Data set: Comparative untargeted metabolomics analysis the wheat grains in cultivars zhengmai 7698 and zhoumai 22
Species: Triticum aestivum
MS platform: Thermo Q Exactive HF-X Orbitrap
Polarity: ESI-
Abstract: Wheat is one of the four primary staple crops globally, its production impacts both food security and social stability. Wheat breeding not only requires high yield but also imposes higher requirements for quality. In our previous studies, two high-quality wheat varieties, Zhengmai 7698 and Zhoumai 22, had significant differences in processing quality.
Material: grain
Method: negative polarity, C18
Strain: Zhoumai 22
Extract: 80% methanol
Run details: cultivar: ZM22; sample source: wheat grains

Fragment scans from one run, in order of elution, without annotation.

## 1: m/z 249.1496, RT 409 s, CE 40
249.1492 : 6 / 228.9889 : 4 / 214.0431 : 4 / 180.9724 : 4 / 112.9845 : 100

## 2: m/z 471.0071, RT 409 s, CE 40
471.0101 : 100 / 450.9919 : 56 / 430.9961 : 52 / 411.0000 : 32 / 390.9965 : 30 / 370.9905 : 20 / 362.9903 : 20 / 301.0110 : 21 / 214.2137 : 91 / 214.1873 : 55

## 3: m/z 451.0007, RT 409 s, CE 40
451.0040 : 100 / 431.0021 : 39 / 410.9926 : 52 / 390.9958 : 55 / 370.9942 : 36 / 350.9939 : 27 / 344.9817 : 15 / 301.0120 : 16 / 178.9495 : 17 / 110.9758 : 26

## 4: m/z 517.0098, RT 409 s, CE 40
497.0133 : 20 / 476.9986 : 15 / 456.9942 : 11 / 416.9890 : 9 / 388.9890 : 9 / 301.0121 : 15 / 300.9720 : 13 / 252.9907 : 7 / 214.2709 : 100 / 174.9565 : 10

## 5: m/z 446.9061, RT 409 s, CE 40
426.9905 : 7 / 406.9968 : 6 / 366.9905 : 4 / 340.9896 : 4 / 310.9367 : 6 / 242.9435 : 45 / 215.8693 : 13 / 174.9554 : 100 / 146.9602 : 46 / 112.9857 : 4

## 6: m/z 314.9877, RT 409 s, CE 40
300.9781 : 16 / 294.9864 : 83 / 274.9924 : 21 / 266.9857 : 100 / 244.9836 : 27 / 228.9888 : 47 / 216.9890 : 19 / 213.8060 : 64 / 178.9499 : 17 / 110.9745 : 42

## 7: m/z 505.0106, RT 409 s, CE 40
505.0093 : 99 / 485.0076 : 50 / 465.0029 : 38 / 424.9942 : 29 / 381.0000 : 27 / 340.9901 : 34 / 301.0062 : 25 / 216.8896 : 100 / 174.9569 : 26 / 164.9285 : 35

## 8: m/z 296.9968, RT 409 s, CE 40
296.9959 : 100 / 279.1986 : 5 / 276.9886 : 38 / 256.9829 : 34 / 248.9961 : 15 / 229.1842 : 7 / 228.9884 : 34 / 190.9944 : 5 / 178.9927 : 4 / 160.9774 : 6

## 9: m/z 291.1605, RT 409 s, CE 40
291.1644 : 100 / 271.0095 : 10 / 270.9834 : 10 / 263.1654 : 67 / 250.9931 : 15 / 240.9932 : 9 / 235.1705 : 11 / 219.1747 : 10 / 204.9893 : 12 / 202.9923 : 8

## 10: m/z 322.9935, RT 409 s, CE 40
322.9982 : 100 / 302.9916 : 71 / 300.9908 : 16 / 283.0146 : 17 / 282.9853 : 52 / 262.9930 : 26 / 255.0661 : 19 / 254.9892 : 23 / 216.9891 : 37 / 213.9026 : 64

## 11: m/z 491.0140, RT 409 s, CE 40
491.0096 : 100 / 471.0104 : 39 / 451.0030 : 38 / 431.0016 : 37 / 390.9914 : 21 / 355.1175 : 23 / 314.9903 : 26 / 287.1291 : 26 / 213.9146 : 47 / 213.8737 : 47

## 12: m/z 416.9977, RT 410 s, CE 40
417.0026 : 100 / 396.9915 : 54 / 376.9948 : 62 / 371.1977 : 24 / 356.9890 : 48 / 349.2004 : 35 / 313.2439 : 21 / 301.0054 : 20 / 290.9861 : 36 / 102.9558 : 29

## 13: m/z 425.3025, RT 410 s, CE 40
404.9956 : 45 / 384.9874 : 42 / 364.9936 : 53 / 361.2863 : 100 / 344.9945 : 26 / 324.9958 : 21 / 300.9914 : 27 / 276.9920 : 13 / 247.2103 : 18 / 214.1309 : 73

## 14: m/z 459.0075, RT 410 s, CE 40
459.0078 : 100 / 439.0032 : 47 / 418.9994 : 42 / 399.0025 : 40 / 378.9951 : 24 / 352.9887 : 18 / 338.9894 : 17 / 300.9812 : 15 / 216.0619 : 53 / 216.0354 : 29

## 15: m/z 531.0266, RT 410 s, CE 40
511.0143 : 54 / 490.9901 : 29 / 471.0052 : 35 / 450.9926 : 24 / 430.9935 : 20 / 362.9929 : 22 / 300.9852 : 100 / 190.9303 : 33 / 146.9387 : 35 / 102.9483 : 33

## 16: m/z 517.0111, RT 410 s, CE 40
517.0061 : 83 / 497.0123 : 30 / 476.9934 : 24 / 457.0011 : 15 / 301.0116 : 19 / 300.9756 : 19 / 214.8364 : 28 / 214.8103 : 100 / 174.9570 : 19 / 155.9299 : 13

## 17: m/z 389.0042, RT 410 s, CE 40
388.9988 : 100 / 368.9913 : 31 / 349.0037 : 25 / 340.9906 : 14 / 328.9962 : 26 / 321.0007 : 13 / 308.9961 : 20 / 300.9896 : 32 / 288.9954 : 15 / 252.9936 : 17

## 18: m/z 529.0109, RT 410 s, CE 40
529.0147 : 100 / 509.0164 : 46 / 489.0058 : 30 / 448.9941 : 22 / 352.9883 : 21 / 300.9876 : 49 / 165.9957 : 54 / 124.9670 : 85 / 112.9852 : 21 / 80.9157 : 76

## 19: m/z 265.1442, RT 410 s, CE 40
265.1465 : 100 / 244.9827 : 25 / 224.9998 : 5 / 221.1545 : 51 / 216.9889 : 27 / 214.2715 : 6 / 178.9917 : 12 / 112.9857 : 3 / 96.9590 : 45 / 79.9570 : 5

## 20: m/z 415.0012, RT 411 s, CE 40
415.0022 : 100 / 394.9956 : 42 / 374.9972 : 42 / 354.9930 : 25 / 334.9914 : 14 / 328.9884 : 20 / 326.9845 : 26 / 240.9923 : 13 / 217.1569 : 16 / 217.1304 : 23

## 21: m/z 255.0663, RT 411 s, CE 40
255.0663 : 100 / 235.0010 : 14 / 227.0717 : 42 / 214.9933 : 21 / 211.1699 : 10 / 209.0606 : 42 / 194.9900 : 8 / 186.9400 : 9 / 181.0680 : 7 / 92.9945 : 15

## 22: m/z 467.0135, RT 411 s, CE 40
467.0092 : 100 / 446.9969 : 65 / 427.0003 : 55 / 406.9967 : 21 / 386.9909 : 20 / 340.9872 : 22 / 338.9921 : 27 / 302.9921 : 15 / 300.9947 : 39 / 96.9596 : 23

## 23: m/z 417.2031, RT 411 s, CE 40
397.0018 : 74 / 376.9952 : 80 / 371.1973 : 91 / 356.9914 : 51 / 349.2074 : 41 / 336.9895 : 33 / 313.2391 : 100 / 290.9861 : 53 / 214.1774 : 70 / 102.9556 : 94

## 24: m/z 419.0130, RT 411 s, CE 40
398.9974 : 63 / 378.9950 : 59 / 373.1999 : 31 / 358.9995 : 50 / 338.9952 : 43 / 313.2435 : 28 / 301.0041 : 30 / 290.9920 : 31 / 214.7727 : 100 / 104.9530 : 36

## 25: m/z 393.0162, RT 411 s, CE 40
372.9949 : 51 / 352.9930 : 63 / 332.9965 : 41 / 312.9896 : 36 / 300.9955 : 26 / 292.9898 : 19 / 284.9987 : 16 / 266.9871 : 39 / 264.9933 : 23 / 213.8247 : 100

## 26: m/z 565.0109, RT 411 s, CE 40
565.0060 : 39 / 545.0115 : 28 / 485.0229 : 24 / 464.9969 : 30 / 301.0048 : 100 / 279.2355 : 26 / 157.0128 : 38 / 112.9855 : 35 / 89.0238 : 52

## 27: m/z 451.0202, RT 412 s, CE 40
431.0013 : 99 / 410.9983 : 83 / 390.9946 : 100 / 371.0023 : 61 / 350.9951 : 51 / 314.9902 : 41 / 300.9981 : 77 / 178.9639 : 37 / 178.9489 : 34 / 110.9745 : 68

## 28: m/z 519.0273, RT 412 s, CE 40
499.0181 : 21 / 479.0008 : 13 / 458.9960 : 8 / 314.9897 : 14 / 300.9962 : 31 / 214.1073 : 100 / 214.0863 : 9 / 178.9649 : 9 / 178.9494 : 9 / 110.9758 : 15

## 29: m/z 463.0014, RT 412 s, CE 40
463.0040 : 65 / 442.9948 : 31 / 422.9937 : 26 / 402.9943 : 26 / 382.9969 : 22 / 301.0023 : 24 / 213.9191 : 100 / 190.9272 : 29 / 146.9390 : 25 / 102.9485 : 22

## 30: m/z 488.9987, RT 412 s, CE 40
488.9998 : 100 / 469.0104 : 35 / 448.9994 : 34 / 428.9961 : 30 / 388.9898 : 26 / 300.9966 : 51 / 284.9362 : 27 / 214.8542 : 82 / 214.8278 : 36 / 148.9555 : 49
